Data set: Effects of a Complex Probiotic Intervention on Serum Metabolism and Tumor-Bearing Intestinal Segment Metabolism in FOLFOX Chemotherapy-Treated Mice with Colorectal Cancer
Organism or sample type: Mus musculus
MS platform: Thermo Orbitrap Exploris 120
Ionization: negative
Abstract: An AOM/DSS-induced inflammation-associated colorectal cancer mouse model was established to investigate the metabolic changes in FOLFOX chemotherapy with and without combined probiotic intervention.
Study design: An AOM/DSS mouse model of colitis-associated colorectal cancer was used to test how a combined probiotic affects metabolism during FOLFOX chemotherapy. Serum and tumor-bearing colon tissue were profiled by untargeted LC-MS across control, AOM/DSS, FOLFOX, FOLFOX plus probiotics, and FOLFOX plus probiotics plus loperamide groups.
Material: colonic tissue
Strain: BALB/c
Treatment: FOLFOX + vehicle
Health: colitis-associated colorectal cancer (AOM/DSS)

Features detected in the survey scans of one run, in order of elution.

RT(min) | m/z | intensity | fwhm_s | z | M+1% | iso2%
0.52 | 349.200 | 1.7e5 | 15 | - | - | -
0.52 | 426.211 | 1.5e5 | 3 | - | - | -
0.52 | 114.936 | 1.3e5 | 9 | - | - | -
0.52 | 462.261 | 1.2e5 | 4 | - | - | -
0.52 | 74.024 | 1.1e5 | 6 | - | - | -
0.53 | 239.016 | 9.6e5 | 3 | - | - | -
0.53 | 214.995 | 8.8e5 | 3 | - | - | -
0.53 | 662.256 | 7.5e5 | 3 | - | - | -
0.53 | 802.998 | 7.2e5 | 2 | - | - | -
0.53 | 254.990 | 7.2e5 | 3 | - | - | -
0.53 | 710.255 | 7.2e5 | 3 | - | - | -
0.53 | 1068.922 | 7.0e5 | 2 | - | - | -
0.53 | 834.946 | 6.4e5 | 2 | - | - | -
0.53 | 226.959 | 6.3e5 | 3 | - | - | -
0.53 | 688.270 | 5.3e5 | 3 | - | - | -
0.53 | 1052.948 | 5.2e5 | 3 | - | - | -
0.53 | 251.999 | 5.1e5 | 4 | - | - | -
0.53 | 271.006 | 5.0e5 | 4 | - | - | -
0.53 | 438.951 | 4.3e5 | 3 | - | - | -
0.53 | 181.011 | 4.3e5 | 3 | - | - | -
0.53 | 646.936 | 4.1e5 | 3 | - | - | -
0.53 | 216.944 | 3.9e5 | 3 | - | - | -
0.53 | 498.973 | 3.8e5 | 3 | - | - | -
0.53 | 422.978 | 3.4e5 | 3 | - | - | -
0.53 | 286.934 | 2.5e5 | 3 | - | - | -
0.53 | 196.985 | 2.4e5 | 4 | - | - | -
0.53 | 332.982 | 1.8e5 | 3 | - | - | -
0.53 | 177.990 | 1.8e5 | 33 | - | - | -
0.53 | 80.965 | 1.0e5 | 3 | - | - | -
0.54 | 175.024 | 8.0e5 | 3 | - | - | -
0.54 | 83.025 | 6.1e5 | 36 | - | - | -
0.54 | 348.071 | 3.4e5 | 3 | - | - | -
0.54 | 197.007 | 1.9e5 | 7 | - | - | -
0.54 | 514.946 | 1.8e5 | 3 | - | - | -
0.54 | 296.998 | 1.7e5 | 3 | - | - | -
0.54 | 176.997 | 1.6e5 | 7 | - | - | -
0.54 | 925.933 | 1.2e5 | 3 | - | - | -
0.56 | 207.050 | 9.7e5 | 5 | - | - | -
0.56 | 296.007 | 7.9e5 | 3 | - | - | -
0.56 | 485.973 | 6.9e5 | 4 | - | - | -
0.56 | 217.970 | 5.6e5 | 4 | - | - | -
0.56 | 713.940 | 4.8e5 | 3 | - | - | -
0.56 | 517.921 | 4.3e5 | 3 | - | - | -
0.56 | 273.980 | 4.1e5 | 5 | - | - | -
0.56 | 729.914 | 3.5e5 | 3 | - | - | -
0.56 | 531.298 | 2.5e5 | 5 | - | - | -
0.56 | 114.056 | 2.0e5 | 17 | - | - | -
0.56 | 713.253 | 1.8e5 | 3 | - | - | -
0.56 | 289.954 | 1.6e5 | 3 | - | - | -
0.56 | 335.069 | 1.2e5 | 3 | - | - | -
0.56 | 295.962 | 1.1e5 | 3 | - | - | -
0.56 | 270.993 | 1.1e5 | 3 | - | - | -
0.57 | 187.133 | 5.0e5 | 3 | - | - | -
0.57 | 497.165 | 3.3e5 | 2 | - | - | -
0.57 | 689.253 | 3.3e5 | 3 | - | - | -
0.57 | 496.272 | 2.9e5 | 3 | - | - | -
0.57 | 133.991 | 1.2e5 | 3 | - | - | -
0.57 | 241.045 | 1.2e5 | 41 | - | - | -
0.57 | 490.292 | 1.0e5 | 5 | - | - | -
0.58 | 193.022 | 1.1e6 | 3 | - | - | -
0.58 | 132.074 | 7.4e5 | 20 | - | - | -
0.58 | 226.995 | 4.2e5 | 3 | - | - | -
0.58 | 241.072 | 2.8e5 | 5 | - | - | -
0.58 | 156.066 | 2.3e5 | 40 | - | - | -
0.58 | 440.227 | 2.3e5 | 9 | - | - | -
0.58 | 112.999 | 1.5e5 | 8 | - | - | -
0.59 | 855.585 | 6.1e5 | 3 | - | - | -
0.59 | 827.553 | 5.9e5 | 2 | - | - | -
0.59 | 185.118 | 3.1e5 | 5 | - | - | -
0.59 | 874.594 | 2.9e5 | 3 | - | - | -
0.59 | 167.071 | 2.6e5 | 3 | - | - | -
0.59 | 941.578 | 1.9e5 | 3 | - | - | -
0.59 | 187.097 | 1.8e5 | 10 | - | - | -
0.60 | 209.031 | 7.9e5 | 3 | - | - | -
0.60 | 101.024 | 7.8e5 | 14 | - | - | -
0.60 | 96.512 | 7.6e5 | 3 | - | - | -
0.60 | 888.572 | 7.3e5 | 3 | - | - | -
0.60 | 145.086 | 6.3e5 | 3 | - | - | -
0.60 | 85.837 | 4.6e5 | 3 | - | - | -
0.60 | 151.039 | 2.2e5 | 5 | - | - | -
0.60 | 276.028 | 1.4e5 | 14 | - | - | -
0.60 | 159.029 | 9.7e4 | 6 | - | - | -
0.61 | 304.077 | 8.9e5 | 2 | - | - | -
0.61 | 83.170 | 8.0e5 | 3 | - | - | -
0.61 | 736.525 | 7.6e5 | 3 | - | - | -
0.61 | 778.572 | 6.6e5 | 3 | 1 | 47 | -
0.61 | 83.058 | 6.3e5 | 3 | - | - | -
0.61 | 937.554 | 5.5e5 | 3 | - | - | -
0.61 | 838.556 | 5.4e5 | 3 | 1 | 38 | -
0.61 | 760.525 | 5.1e5 | 3 | 1 | 52 | -
0.61 | 744.493 | 5.0e5 | 3 | - | - | -
0.61 | 938.541 | 4.9e5 | 3 | - | - | -
0.61 | 970.561 | 4.8e5 | 3 | 1 | 56 | -
0.61 | 173.118 | 4.4e5 | 3 | - | - | -
0.61 | 867.548 | 3.6e5 | 3 | - | - | -
0.61 | 109.040 | 2.7e5 | 34 | - | - | -
0.61 | 940.557 | 2.7e5 | 3 | - | - | -
0.61 | 936.527 | 2.6e5 | 3 | - | - | -
0.61 | 260.033 | 2.4e5 | 9 | - | - | -
0.61 | 213.112 | 2.1e5 | 3 | - | - | -
